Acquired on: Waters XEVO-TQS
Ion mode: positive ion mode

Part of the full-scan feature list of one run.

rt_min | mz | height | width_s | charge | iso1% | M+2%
9.06 | 284.045 | 6.6e6 | 7 | - | - | -
9.07 | 173.967 | 7.9e6 | 35 | - | - | -
9.07 | 528.377 | 7.5e6 | 9 | - | - | -
9.07 | 139.385 | 6.8e6 | 11 | - | - | -
9.07 | 70.987 | 6.6e6 | 54 | - | - | -
9.07 | 81.042 | 6.5e6 | 17 | - | - | -
9.11 | 139.321 | 8.2e6 | 51 | - | - | -
9.11 | 94.684 | 6.6e6 | 40 | - | - | -
9.11 | 80.914 | 6.4e6 | 20 | - | - | -
9.12 | 219.241 | 8.2e6 | 9 | - | - | -
9.12 | 70.795 | 6.6e6 | 11 | - | - | -
9.12 | 283.916 | 6.4e6 | 9 | - | - | -
9.12 | 108.709 | 6.3e6 | 14 | - | - | -
9.12 | 123.183 | 6.3e6 | 16 | - | - | -
9.12 | 56.193 | 6.3e6 | 5 | - | - | -
9.12 | 174.863 | 6.2e6 | 8 | - | - | -
9.12 | 123.055 | 6.1e6 | 6 | - | - | -
9.14 | 95.196 | 1.0e7 | 62 | - | - | -
9.14 | 178.770 | 9.1e6 | 22 | - | - | -
9.14 | 218.921 | 6.4e6 | 7 | - | - | -
9.16 | 94.812 | 8.8e6 | 51 | - | - | -
9.16 | 147.262 | 7.0e6 | 20 | - | - | -
9.16 | 175.120 | 7.0e6 | 10 | - | - | -
9.16 | 174.735 | 6.6e6 | 12 | - | - | -
9.16 | 174.799 | 6.3e6 | 15 | - | - | -
9.17 | 181.651 | 7.7e6 | 12 | - | - | -
9.17 | 146.814 | 7.4e6 | 14 | - | - | -
9.17 | 56.065 | 6.7e6 | 87 | - | - | -
9.17 | 55.937 | 6.4e6 | 51 | - | - | -
9.17 | 56.129 | 6.3e6 | 11 | - | - | -
9.17 | 572.746 | 6.3e6 | 11 | - | - | -
9.19 | 132.725 | 8.5e6 | 51 | - | - | -
9.19 | 139.577 | 7.9e6 | 28 | - | - | -
9.19 | 134.518 | 7.4e6 | 52 | - | - | -
9.19 | 146.750 | 6.5e6 | 8 | - | - | -
9.19 | 80.978 | 6.4e6 | 7 | - | - | -
9.21 | 152.578 | 8.1e6 | 6 | - | - | -
9.21 | 174.159 | 7.8e6 | 37 | - | - | -
9.21 | 219.049 | 7.3e6 | 18 | - | - | -
9.21 | 173.903 | 7.2e6 | 8 | - | - | -
9.21 | 95.324 | 6.8e6 | 18 | - | - | -
9.21 | 284.365 | 5.8e6 | 8 | - | - | -
9.22 | 83.284 | 8.5e6 | 70 | - | - | -
9.22 | 111.655 | 8.5e6 | 94 | - | - | -
9.22 | 69.707 | 8.3e6 | 87 | - | - | -
9.22 | 68.938 | 7.3e6 | 18 | - | - | -
9.22 | 146.686 | 7.3e6 | 18 | - | - | -
9.22 | 586.127 | 6.9e6 | 11 | - | - | -
9.22 | 585.999 | 6.7e6 | 9 | - | - | -
9.22 | 175.055 | 6.2e6 | 16 | - | - | -
9.22 | 56.257 | 5.8e6 | 8 | - | - | -
9.24 | 71.180 | 8.0e6 | 19 | - | - | -
9.24 | 68.682 | 7.4e6 | 7 | - | - | -
9.24 | 97.053 | 6.9e6 | 35 | - | - | -
9.24 | 97.246 | 6.8e6 | 8 | - | - | -
9.24 | 632.287 | 6.5e6 | 11 | - | - | -
9.26 | 82.708 | 7.7e6 | 97 | - | - | -
9.26 | 277.641 | 7.6e6 | 26 | - | - | -
9.26 | 215.271 | 7.1e6 | 12 | - | - | -
9.27 | 556.035 | 7.8e6 | 29 | - | - | -
9.27 | 111.527 | 7.7e6 | 12 | - | - | -
9.27 | 528.441 | 6.0e6 | 5 | - | - | -
9.29 | 284.045 | 8.2e6 | 18 | - | - | -
9.29 | 80.914 | 7.4e6 | 10 | - | - | -
9.29 | 80.850 | 7.0e6 | 10 | - | - | -
9.29 | 219.113 | 6.0e6 | 16 | - | - | -
9.31 | 174.863 | 8.7e6 | 7 | - | - | -
9.31 | 83.156 | 8.5e6 | 61 | - | - | -
9.31 | 152.642 | 7.6e6 | 18 | - | - | -
9.31 | 69.258 | 7.1e6 | 13 | - | - | -
9.31 | 284.301 | 6.6e6 | 14 | - | - | -
9.31 | 718.460 | 6.5e6 | 8 | - | - | -
9.31 | 56.193 | 6.5e6 | 12 | - | - | -
9.31 | 133.365 | 6.0e6 | 23 | - | - | -
9.32 | 134.582 | 1.0e7 | 83 | - | - | -
9.32 | 219.305 | 7.5e6 | 11 | - | - | -
9.32 | 132.661 | 7.2e6 | 40 | - | - | -
9.32 | 147.198 | 6.8e6 | 13 | - | - | -
9.32 | 215.079 | 5.9e6 | 10 | - | - | -
9.34 | 56.001 | 8.3e6 | 31 | - | - | -
9.34 | 718.396 | 7.1e6 | 11 | - | - | -
9.34 | 121.198 | 7.0e6 | 8 | - | - | -
9.36 | 96.989 | 7.2e6 | 25 | - | - | -
9.36 | 556.676 | 6.7e6 | 10 | - | - | -
9.36 | 158.213 | 5.9e6 | 14 | - | - | -
9.37 | 175.120 | 6.2e6 | 9 | - | - | -
9.39 | 706.552 | 7.7e6 | 24 | - | - | -
9.39 | 145.277 | 7.6e6 | 19 | - | - | -
9.39 | 121.134 | 7.2e6 | 27 | - | - | -
9.39 | 283.981 | 7.1e6 | 22 | - | - | -
9.39 | 218.985 | 7.0e6 | 6 | - | - | -
9.41 | 108.709 | 7.3e6 | 28 | - | - | -
9.41 | 68.938 | 6.9e6 | 9 | - | - | -
9.41 | 82.644 | 6.5e6 | 16 | - | - | -
9.42 | 240.181 | 1.0e7 | 34 | - | - | -
9.42 | 239.925 | 9.3e6 | 30 | - | - | -
9.42 | 239.861 | 8.5e6 | 29 | - | - | -
9.42 | 239.797 | 8.1e6 | 26 | - | - | -
9.42 | 140.282 | 7.8e6 | 42 | - | - | -
9.42 | 138.937 | 7.4e6 | 19 | - | - | -
